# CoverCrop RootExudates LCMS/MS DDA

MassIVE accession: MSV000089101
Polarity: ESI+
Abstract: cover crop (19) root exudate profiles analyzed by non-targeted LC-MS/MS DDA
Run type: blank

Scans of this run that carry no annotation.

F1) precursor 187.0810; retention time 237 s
91.0541/30%
103.0621/14%
115.0490/43%
115.0574/42%
116.0603/50%
117.0675/19%
127.0506/25%
128.0675/49%
129.0707/100%
130.0638/18%
130.0704/16%
131.0505/26%
131.0809/19%
131.0888/23%
132.0837/29%
141.0725/20%
142.0677/16%
143.0850/30%
144.0561/36%
145.0650/22%
146.0977/17%
157.0639/42%
157.0733/29%
159.1182/14%
160.0794/28%
169.1107/26%
172.0862/33%
173.0853/18%

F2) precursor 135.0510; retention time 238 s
65.0409/9%
67.0592/11%
77.0398/29%
79.0551/25%
89.0427/6%
91.0569/100%
92.0288/10%
92.0626/14%
93.0441/4%
94.0446/9%
95.0605/7%
102.0458/5%
105.0649/6%
105.0756/12%
107.0472/24%
107.0570/17%
108.0826/12%
115.0535/31%
115.0635/27%
116.0610/10%
117.0792/14%
119.0350/6%
119.0580/9%
119.0707/6%
120.0678/8%
120.0819/9%
120.0884/8%
121.0910/5%

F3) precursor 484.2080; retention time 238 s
104.1062/36%
114.0928/12%
184.0743/100%
227.1787/8%
228.1595/7%
341.2460/7%
466.2211/11%

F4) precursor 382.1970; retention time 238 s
70.0707/38%
85.0347/47%
85.0755/38%
109.1073/42%
112.1119/74%
112.1186/86%
123.0863/43%
135.0825/53%
144.0617/41%
147.0953/44%
152.1476/50%
153.0920/100%
163.0896/43%
175.1187/56%
204.1631/50%
236.1634/47%
239.0891/49%
257.0909/57%
267.1398/56%
273.1392/43%
293.1529/79%
327.2352/40%
354.1615/41%
364.2160/64%
364.2536/60%
365.1596/43%
365.2764/53%
382.1925/55%

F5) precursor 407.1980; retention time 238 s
114.0706/23%
121.0300/27%
123.0812/24%
125.0397/29%
125.0854/24%
129.0734/25%
132.0332/24%
186.0879/24%
206.0725/24%
219.1510/27%
244.1338/22%
256.1417/27%
260.1622/25%
278.1663/38%
291.2295/35%
292.1129/33%
294.1448/24%
297.1223/56%
305.1467/34%
307.1318/30%
319.1590/23%
325.1376/26%
326.1638/29%
336.2113/55%
336.2330/100%
346.2007/31%
347.2001/24%
365.1873/23%

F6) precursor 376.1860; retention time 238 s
131.0865/36%
133.1046/48%
136.1051/35%
139.0738/41%
155.0882/43%
179.0404/51%
184.1092/43%
215.1098/91%
228.1415/33%
231.1223/33%
232.1443/65%
233.1741/38%
239.0815/46%
243.0663/56%
252.1541/43%
262.1410/51%
265.1702/67%
266.1811/34%
274.1749/42%
316.1986/41%
319.1772/100%
353.1789/36%
358.1946/59%
358.2379/33%
359.1570/42%
359.1974/37%
360.2041/43%
371.7365/35%

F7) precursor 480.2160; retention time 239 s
112.1112/57%
120.0823/90%
175.1184/78%
184.0763/47%
193.1181/66%
207.1101/66%
210.1544/49%
238.1475/47%
257.0790/46%
278.1835/41%
288.1361/59%
332.1532/40%
336.2332/95%
337.1831/45%
365.1259/42%
366.1510/44%
366.1886/47%
405.1964/50%
420.1685/44%
423.1774/72%
437.2379/41%
445.1355/45%
452.1831/44%
462.2290/63%
462.2457/73%
462.2848/43%
463.2046/100%
463.2345/42%

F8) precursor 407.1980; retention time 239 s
110.0242/48%
112.1099/56%
112.1152/59%
121.0442/48%
121.1052/64%
125.0562/51%
125.0782/48%
125.0947/52%
138.0918/62%
152.1133/48%
156.1180/48%
161.1424/51%
166.0869/57%
182.1604/51%
191.1160/70%
204.1539/64%
215.1184/47%
219.1111/49%
221.1769/49%
263.1868/48%
265.1453/59%
291.1575/64%
309.1812/48%
319.1284/55%
336.2281/100%
348.2013/49%
350.2191/47%
390.2327/60%

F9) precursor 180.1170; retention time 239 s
56.9683/12%
56.9733/11%
71.0629/9%
77.0335/11%
79.0560/32%
80.0601/9%
80.9758/8%
81.0481/15%
81.0673/8%
83.0917/9%
98.0685/100%
98.0766/47%
98.9721/8%
98.9797/9%
111.9571/10%
116.0545/9%
119.0865/11%
128.0730/25%
136.0856/23%
136.1006/8%
140.0527/13%
141.0723/9%
146.0977/10%
148.0673/10%
152.0574/16%
164.1187/9%
166.0784/15%
178.0699/12%

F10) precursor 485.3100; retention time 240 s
114.0919/79%
114.1014/22%
142.1298/17%
197.1566/15%
210.1484/44%
211.1539/24%
224.1337/31%
228.1600/78%
228.1752/27%
241.1600/28%
282.1743/17%
305.2034/17%
307.1747/19%
320.2194/19%
323.2356/28%
337.2330/15%
340.2617/50%
341.2345/50%
341.2465/100%
347.2144/16%
354.1400/17%
386.1668/19%
414.2240/15%
467.1923/15%
467.3189/28%
468.2469/28%
468.3115/23%
468.3231/15%

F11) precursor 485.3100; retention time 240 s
100.0869/18%
114.0923/74%
115.0753/12%
135.0812/13%
180.1427/18%
196.1683/21%
209.1637/15%
210.1467/32%
210.1578/23%
211.1544/16%
228.1616/61%
240.1691/17%
241.1527/20%
245.1887/14%
317.1640/15%
337.2135/17%
340.2490/14%
341.2438/100%
342.2464/39%
355.2239/21%
358.2640/18%
358.2798/23%
395.2249/32%
415.2595/14%
450.3003/23%
467.2595/15%
467.3255/25%
485.3112/23%

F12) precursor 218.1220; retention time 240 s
83.0844/6%
91.0541/45%
115.0553/4%
117.0583/5%
118.0644/100%
119.0501/17%
119.0664/8%
128.0616/5%
133.0645/6%
136.0797/6%
201.0511/4%

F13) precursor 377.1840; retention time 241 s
77.1058/75%
112.1080/69%
112.1154/45%
130.0712/56%
138.1294/51%
177.1393/43%
195.0516/46%
203.1066/55%
208.1012/50%
216.1456/89%
218.1190/42%
225.0991/66%
274.1397/51%
276.2057/47%
278.9642/49%
281.1582/62%
318.1379/52%
319.1760/71%
320.1896/52%
332.2012/63%
334.1562/48%
337.0989/54%
342.2014/64%
359.1937/85%
359.2084/88%
360.1800/100%
360.2243/81%
360.2644/80%

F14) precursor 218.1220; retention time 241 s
91.0534/30%
91.0585/24%
95.0583/4%
117.0588/12%
118.0652/100%
118.0745/19%
119.0489/14%
119.0639/5%
131.0862/4%
133.0673/6%
136.0739/11%
136.0818/11%
147.0843/4%
172.0832/8%
201.0554/5%
204.0879/5%

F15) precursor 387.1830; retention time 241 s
105.0677/45%
112.1169/64%
121.1059/79%
134.0671/44%
136.0721/45%
139.0879/45%
144.0714/72%
155.1093/96%
156.1379/53%
162.0789/43%
170.0944/100%
173.0848/40%
189.0667/40%
192.0753/46%
192.1040/47%
201.0956/50%
201.1069/46%
244.1549/83%
272.2203/51%
280.1241/52%
285.1011/41%
287.1243/84%
305.1175/42%
306.1329/41%
346.1469/46%
352.2065/53%
355.1824/56%
365.6789/47%

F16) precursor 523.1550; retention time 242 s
84.0469/13%
88.0406/20%
130.0491/100%
131.0526/10%
135.0820/9%
158.1235/6%
163.0652/5%
171.0774/6%
182.1204/5%
194.0964/6%
197.0964/5%
197.1388/6%
201.1295/5%
217.0783/38%
217.0895/18%
235.1192/6%
237.1572/6%
257.0826/5%
261.1567/6%
314.6741/8%
325.1484/6%
348.1483/7%
432.1021/6%
439.2310/5%
464.2018/9%
466.3279/8%
495.2385/5%
506.2667/7%

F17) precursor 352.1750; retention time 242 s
108.0841/31%
112.1175/83%
119.0803/31%
122.0941/31%
123.0809/50%
135.0802/29%
147.0820/62%
160.1091/32%
168.1055/29%
207.0417/32%
209.0797/100%
228.1472/33%
234.1476/30%
236.1275/31%
236.1532/33%
247.1286/42%
250.1386/46%
265.1351/37%
265.1465/33%
270.0846/28%
272.0651/31%
286.1277/46%
294.1873/29%
295.2052/63%
295.2197/55%
334.2054/65%
335.2043/33%
335.2302/47%

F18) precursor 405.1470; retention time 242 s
60.0586/26%
84.0518/27%
99.0839/29%
105.0323/24%
112.0815/22%
112.1116/33%
129.0739/28%
144.0737/22%
147.0746/22%
190.0995/23%
198.1300/21%
206.1266/22%
209.1089/33%
209.1187/46%
209.1263/29%
220.1455/43%
243.1587/46%
246.1538/22%
275.1134/73%
299.2637/25%
303.1392/27%
314.1316/22%
328.2012/30%
347.1702/100%
352.2309/21%
361.1457/28%
387.2224/24%
388.2135/57%

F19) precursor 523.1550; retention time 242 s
84.0402/9%
97.0689/8%
108.0835/8%
112.1212/10%
130.0505/100%
135.0817/7%
136.0798/7%
154.0495/13%
217.0819/59%
217.0952/10%
219.1026/6%
256.1058/8%
262.0546/6%
263.1900/7%
272.1520/9%
275.2142/7%
278.1522/8%
289.0906/6%
350.1885/6%
376.1421/6%
391.1197/10%
392.1913/8%
412.1742/7%
469.7493/8%
479.1959/14%
505.2314/28%
505.2605/12%
506.2346/7%

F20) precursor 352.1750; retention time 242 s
84.0496/100%
109.0735/44%
112.1196/65%
137.1012/48%
151.0747/68%
164.1122/58%
175.1297/61%
179.0291/46%
179.0722/68%
191.0815/43%
207.0478/65%
209.0799/59%
219.1590/48%
228.1401/66%
249.1085/55%
253.0811/44%
254.1642/50%
260.1508/45%
265.1483/56%
271.0660/54%
271.1150/47%
272.0610/52%
277.1730/55%
282.1442/54%
306.1388/67%
334.2160/74%
335.1490/56%
352.1738/45%

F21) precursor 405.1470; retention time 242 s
100.1158/18%
109.0800/21%
112.1117/55%
122.0948/22%
135.0785/21%
147.0762/47%
149.0917/36%
149.1008/42%
165.0541/19%
175.1172/19%
204.1522/19%
209.1191/30%
213.1385/24%
219.0716/18%
229.0954/21%
235.1320/19%
243.1517/21%
291.1476/24%
292.1887/22%
294.1039/16%
307.2130/19%
321.1630/16%
340.1973/17%
344.1461/18%
347.1661/100%
347.1868/25%
388.2014/34%
388.2371/27%

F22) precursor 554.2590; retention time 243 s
104.1059/40%
184.0714/37%
186.0583/33%
231.1035/100%
243.1236/51%
245.0931/51%
245.1423/37%
256.0983/41%
283.1340/47%
296.1962/49%
308.1097/49%
340.1812/39%
354.0187/43%
354.1407/65%
357.2814/32%
362.6789/35%
394.2514/36%
403.1792/36%
405.0689/33%
409.0866/37%
416.7291/36%
423.1697/51%
457.6508/95%
476.1483/46%
510.2902/33%
536.2808/55%
537.2739/48%
537.3361/62%

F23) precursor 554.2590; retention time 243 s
109.0754/17%
155.0696/15%
211.1049/24%
223.1409/26%
231.0931/34%
231.1037/25%
232.1020/18%
285.0202/16%
305.1799/23%
318.1685/17%
321.1942/22%
331.0816/26%
357.3092/19%
365.1294/21%
367.2112/21%
381.1844/16%
393.1770/44%
418.1768/20%
424.7213/16%
441.2592/21%
461.9577/18%
462.2612/21%
469.1933/16%
476.6865/16%
485.5832/49%
495.3384/18%
536.2697/25%
554.2662/100%

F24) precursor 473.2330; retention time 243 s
89.0615/26%
98.0307/22%
103.0394/100%
103.0449/21%
104.0449/40%
112.1119/29%
121.1086/36%
131.0694/23%
133.0847/43%
139.0386/21%
147.0777/23%
182.8870/22%
189.0939/20%
207.1026/24%
237.1019/20%
237.1228/36%
278.1598/22%
284.1010/31%
313.1977/21%
322.1200/72%
342.1111/42%
344.1612/23%
358.2333/24%
391.2465/22%
393.2516/20%
405.1387/20%
411.1930/21%
455.2444/28%

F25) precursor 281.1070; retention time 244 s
83.0859/15%
84.0851/10%
91.0572/11%
109.0670/12%
109.0772/35%
109.0840/17%
111.0806/17%
111.0880/17%
112.1127/100%
113.0665/12%
125.0954/17%
150.1020/9%
153.0923/12%
163.1213/37%
166.1595/11%
173.0799/11%
181.1331/31%
200.0703/42%
200.0874/10%
204.1774/15%
224.2013/42%
224.2123/21%
245.2062/17%
246.2213/10%
263.1241/9%
263.2100/39%
263.2267/9%
264.2342/43%

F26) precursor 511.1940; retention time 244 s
84.0869/54%
112.1097/70%
128.0850/35%
133.0610/45%
137.0830/40%
153.0969/42%
221.1288/70%
223.1488/39%
228.1547/37%
236.1239/49%
243.0941/43%
249.1521/36%
258.1400/100%
259.1550/40%
272.0955/63%
285.1680/41%
287.1505/43%
287.1825/48%
310.1746/46%
326.1301/38%
338.1285/38%
352.1162/69%
381.2021/36%
440.2116/41%
461.7592/50%
493.2575/42%
494.2225/39%
494.2622/90%

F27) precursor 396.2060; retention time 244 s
112.1137/100%
130.0855/14%
149.0233/52%
152.1387/21%
152.1545/13%
158.1216/13%
162.0769/15%
172.1354/16%
177.1050/12%
197.1558/15%
204.1486/14%
207.0620/20%
212.1085/13%
218.1331/13%
253.0922/21%
268.1567/13%
286.2172/14%
295.1508/15%
296.1471/19%
306.1880/14%
315.1356/14%
322.2072/17%
337.1880/19%
360.2386/14%
361.2589/15%
378.2038/16%
378.2645/18%
379.1427/22%

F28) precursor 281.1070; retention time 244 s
83.0837/23%
107.0871/17%
109.0719/21%
109.0783/20%
111.0802/29%
112.0793/17%
112.1103/62%
112.1161/60%
113.0637/17%
121.0982/21%
123.0896/27%
125.0997/33%
153.0910/27%
163.1244/91%
165.1344/17%
166.1602/34%
181.1389/67%
182.0640/20%
182.1391/16%
182.1552/27%
200.0707/75%
200.0816/18%
224.1997/68%
235.1829/17%
263.2129/47%
263.2271/20%
264.2166/32%
264.2357/100%

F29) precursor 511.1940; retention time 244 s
102.0562/52%
112.1107/64%
120.0833/75%
127.0936/52%
177.1063/62%
180.0399/100%
189.0938/43%
196.1262/52%
236.1596/43%
242.1599/48%
245.1326/44%
298.1110/75%
298.1683/43%
341.2507/70%
370.1894/48%
388.2015/65%
390.1932/64%
400.0510/67%
411.6720/51%
421.2030/49%
425.2621/50%
451.1937/52%
465.6553/60%
477.1745/50%
483.1969/43%
493.2446/63%
493.3495/54%
494.2209/56%

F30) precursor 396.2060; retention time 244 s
84.0491/23%
112.0756/25%
112.1133/100%
113.0628/40%
115.0560/23%
123.0916/29%
143.0796/36%
149.0233/38%
152.1139/22%
156.0674/21%
158.0701/33%
171.0801/43%
216.0802/21%
219.1270/25%
223.1034/25%
232.1603/21%
243.1650/25%
251.1329/24%
268.1059/41%
276.1411/31%
337.1700/22%
350.2035/23%
350.2520/19%
360.2104/27%
378.2467/23%
379.1368/22%
379.2202/39%
379.2723/21%

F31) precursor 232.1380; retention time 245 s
91.0500/19%
106.0634/29%
106.0724/18%
107.0720/19%
108.0785/16%
108.0856/27%
109.0811/13%
121.0856/20%
129.0671/12%
131.0864/15%
132.0876/16%
134.0650/16%
136.1148/12%
146.0995/25%
147.0948/17%
151.0872/100%
151.0996/26%
157.0971/13%
158.0995/57%
160.1221/22%
162.1267/86%
163.1290/12%
172.1161/66%
185.1247/28%
186.1390/20%
199.1418/12%
203.1456/13%
217.0969/16%

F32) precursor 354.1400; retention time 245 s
83.0852/10%
103.0567/9%
112.1149/80%
115.0799/12%
124.0787/13%
136.0789/44%
137.0581/11%
137.0662/18%
137.0874/100%
137.9866/10%
138.0909/12%
159.0871/12%
163.0813/9%
181.0873/8%
185.1017/9%
193.0878/12%
207.0687/8%
214.1291/14%
232.1354/67%
233.1403/14%
252.1102/9%
260.1182/14%
260.1341/24%
282.1584/8%
310.1677/9%
310.1803/30%
311.1973/12%
336.2262/19%

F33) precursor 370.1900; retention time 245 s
93.0709/26%
95.0868/22%
100.1183/19%
109.0640/16%
112.1091/57%
112.1165/44%
123.0868/17%
125.1061/19%
134.0987/18%
135.0866/41%
139.0732/21%
165.0991/25%
177.0995/16%
198.1488/21%
201.1397/16%
203.0551/47%
211.1106/19%
225.0753/18%
231.1129/19%
239.1570/17%
265.1490/21%
268.1724/18%
270.1758/23%
288.1273/25%
310.0836/24%
324.2162/17%
353.2256/26%
370.1917/100%

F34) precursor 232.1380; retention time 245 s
91.0541/18%
106.0662/100%
107.0748/15%
108.0786/15%
116.0598/11%
117.0729/12%
120.0825/11%
131.0855/17%
132.0835/19%
136.0751/10%
144.0806/19%
145.0883/13%
146.0974/47%
150.0807/11%
151.0871/63%
158.0970/22%
159.0766/13%
159.1041/10%
160.1156/12%
162.1258/49%
163.0946/11%
172.1111/18%
174.1294/15%
175.0611/10%
186.0911/11%
188.1449/11%
191.1251/10%
214.1622/41%

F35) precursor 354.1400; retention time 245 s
107.0556/8%
109.0647/11%
112.1108/42%
112.1202/12%
121.1009/7%
128.1131/9%
136.0751/31%
137.0835/80%
144.0874/9%
149.0986/7%
156.1057/9%
161.0926/8%
168.1387/6%
182.1244/7%
183.1078/7%
184.1365/12%
214.1216/17%
223.1711/6%
232.1338/100%
254.1374/7%
260.1266/19%
266.1205/6%
308.1624/11%
310.1719/7%
310.1873/17%
336.1553/10%
336.2506/7%
337.1570/8%

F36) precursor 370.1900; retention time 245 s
70.0668/17%
95.0893/23%
100.1153/14%
112.0771/17%
112.1100/35%
112.1173/38%
113.1183/30%
114.0860/18%
123.0784/15%
123.0890/17%
125.1168/16%
139.0820/19%
151.1192/20%
156.0749/17%
178.0906/17%
203.0521/100%
205.1095/18%
222.0964/18%
226.1242/14%
242.0789/15%
242.1126/14%
270.1675/17%
274.7392/18%
280.2057/15%
311.0532/15%
314.1201/15%
324.2184/17%
352.1663/22%

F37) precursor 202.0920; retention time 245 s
106.0705/5%
121.0742/5%
128.0679/5%
131.0727/8%
132.0781/5%
145.0872/12%
146.1001/9%
158.0978/4%
159.0684/16%
159.1070/7%
170.0664/5%
174.0911/100%
175.0975/13%
188.1047/5%

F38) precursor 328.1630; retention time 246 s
112.1129/13%
123.0824/5%
124.0879/6%
183.0849/4%
185.1017/7%
186.0987/7%
187.0986/8%
193.0870/5%
200.1073/85%
201.1100/6%
201.1195/5%
214.1241/4%
246.1131/100%
247.1042/4%
247.1185/4%
269.1798/5%

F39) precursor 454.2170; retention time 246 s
112.1122/100%
113.1177/9%
115.0849/9%
127.0398/21%
135.0785/12%
140.1175/15%
165.1493/9%
170.1206/10%
172.1369/33%
178.1227/10%
187.0582/10%
206.1514/10%
226.1393/14%
234.1049/10%
238.0877/10%
273.1919/9%
298.1657/9%
304.1483/14%
316.1752/86%
338.1405/8%
340.2027/10%
354.1600/12%
381.2527/11%
392.1847/11%
437.1947/12%
437.2316/21%
446.2426/8%
454.2168/29%

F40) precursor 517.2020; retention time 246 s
207.0711/4%
237.1462/5%
237.1580/4%
298.2504/4%
313.1862/5%
347.0925/25%
349.0989/21%
349.1127/100%
350.1104/8%
350.1253/7%
353.2061/5%
366.6976/8%
454.1884/4%
467.7812/7%
472.2621/4%
507.2629/5%

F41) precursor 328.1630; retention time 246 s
109.1065/5%
110.0693/4%
111.0451/4%
112.1068/9%
112.1143/18%
114.0551/4%
124.0876/4%
132.0757/4%
142.1271/5%
151.0849/5%
159.0867/8%
168.1425/7%
186.0938/14%
187.1009/25%
188.1046/4%
196.1743/4%
200.1098/100%
201.1026/4%
201.1127/16%
227.1108/5%
228.1013/10%
231.0880/4%
238.1550/5%
246.1125/65%
247.1134/15%
247.1221/6%
264.1970/6%
292.1845/5%

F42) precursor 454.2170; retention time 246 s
100.0832/10%
102.0554/11%
110.0998/23%
112.1145/100%
127.0430/28%
129.0618/15%
172.1338/17%
172.1420/14%
174.1617/20%
241.1697/10%
253.1080/9%
285.1356/10%
288.1053/10%
290.2399/18%
298.1690/12%
308.0862/14%
316.1680/53%
316.1837/28%
322.1251/15%
334.1883/25%
348.1628/12%
367.1132/13%
395.2090/11%
409.1912/9%
436.2074/9%
436.2374/11%
437.2420/13%
437.2629/9%

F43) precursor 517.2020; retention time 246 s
211.1181/4%
213.1221/5%
236.1204/4%
272.1001/4%
339.6712/4%
347.0896/18%
347.1052/5%
349.1111/100%
349.1285/16%
350.1103/5%
378.1597/5%
429.1046/4%
451.7487/8%
499.2508/5%

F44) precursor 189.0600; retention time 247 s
91.0549/37%
103.0549/12%
105.0695/30%
107.0492/37%
115.0548/40%
115.0608/14%
119.0851/12%
127.0556/41%
128.0623/67%
131.0473/69%
131.0537/37%
132.0546/51%
133.0665/54%
141.0738/16%
143.0469/32%
145.0657/27%
146.0738/29%
146.0977/14%
147.0786/11%
148.1008/17%
152.0620/41%
153.0677/16%
160.0513/100%
161.0520/13%
161.0605/20%
171.0799/13%
173.1107/24%
174.0683/35%

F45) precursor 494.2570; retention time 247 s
110.0629/38%
112.0776/34%
112.1117/36%
139.9251/26%
147.0934/25%
159.0868/52%
163.1064/28%
163.1160/71%
181.0928/29%
189.0911/26%
217.1577/28%
263.1221/25%
265.1401/57%
298.1509/25%
301.1731/39%
323.0692/31%
325.1924/30%
342.1491/31%
349.1112/26%
380.2568/100%
381.2274/44%
389.1835/61%
421.7726/49%
448.2383/44%
452.2555/28%
454.1514/26%
468.2490/35%
477.1776/34%

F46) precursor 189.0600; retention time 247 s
91.0558/57%
105.0687/37%
105.0750/26%
107.0495/38%
115.0536/55%
115.0628/25%
117.0707/29%
119.0477/20%
119.0879/26%
127.0575/67%
128.0629/100%
129.0704/23%
131.0509/99%
131.0879/24%
132.0527/23%
132.0594/23%
133.0645/45%
133.0728/32%
143.0483/20%
143.0884/24%
145.0645/33%
146.0676/26%
146.0760/26%
152.0609/32%
160.0523/95%
161.0586/26%
171.0794/39%
174.0688/44%

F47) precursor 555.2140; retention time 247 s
122.0585/44%
201.1149/66%
217.0908/45%
245.1038/44%
260.1026/45%
298.1037/63%
298.1788/64%
309.1437/45%
324.1829/43%
342.1956/53%
342.2076/77%
355.1770/44%
368.2872/100%
376.1586/91%
404.1797/43%
453.0507/44%
459.2232/72%
468.2494/44%
496.2121/50%
512.2303/65%
512.2657/44%
512.2845/45%
513.1618/46%
537.3335/79%
538.1946/46%
538.3241/43%
539.3364/68%
544.5288/59%

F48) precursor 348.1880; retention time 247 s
70.0660/27%
95.0836/24%
98.0623/31%
109.0763/57%
112.1127/28%
112.1225/31%
121.1128/27%
130.0460/35%
130.0567/42%
134.0761/33%
135.0815/46%
149.0338/26%
187.0763/60%
188.0819/39%
190.1223/35%
194.1277/27%
216.0972/30%
229.1463/100%
234.1660/27%
258.1263/36%
261.1576/27%
266.1274/47%
266.1408/39%
271.1648/39%
284.2096/26%
304.1948/29%
330.2115/32%
331.1629/27%

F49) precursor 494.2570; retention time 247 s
112.0822/30%
120.0798/46%
123.0829/40%
131.0825/34%
146.0742/37%
148.1148/28%
210.0873/48%
216.1457/44%
235.1182/36%
235.1600/100%
261.1317/31%
320.1416/38%
335.2315/41%
338.2162/34%
342.0230/31%
342.1534/35%
356.1674/42%
363.2325/50%
365.2300/28%
366.1483/69%
377.1805/35%
380.2565/96%
381.2577/40%
395.2145/67%
436.2116/36%
451.2359/53%
451.2979/41%
486.2587/35%

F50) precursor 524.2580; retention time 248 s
90.0633/10%
109.0652/16%
112.1138/11%
118.0718/13%
136.1188/18%
186.1350/12%
210.1587/11%
222.1163/15%
231.1037/11%
233.1418/12%
262.1572/14%
281.1365/12%
323.1313/12%
344.2257/19%
345.1456/9%
361.1734/11%
362.2294/100%
362.2471/34%
363.2274/18%
363.2430/22%
372.6764/9%
374.2800/19%
377.1468/38%
382.1773/12%
382.2022/14%
414.8639/10%
421.1649/10%
463.1096/11%

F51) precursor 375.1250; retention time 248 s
112.0762/13%
112.1155/21%
118.0681/12%
121.0372/19%
123.0824/19%
130.0548/16%
131.0815/35%
135.0805/61%
144.0723/12%
145.0715/12%
161.0981/18%
169.0611/14%
171.0825/83%
172.1197/27%
173.0959/15%
187.0896/14%
189.0911/100%
189.1033/16%
208.1308/15%
217.0925/29%
260.1309/16%
293.1658/13%
303.1740/45%
313.1869/20%
315.1808/13%
347.1624/90%
347.1745/22%
348.1645/13%
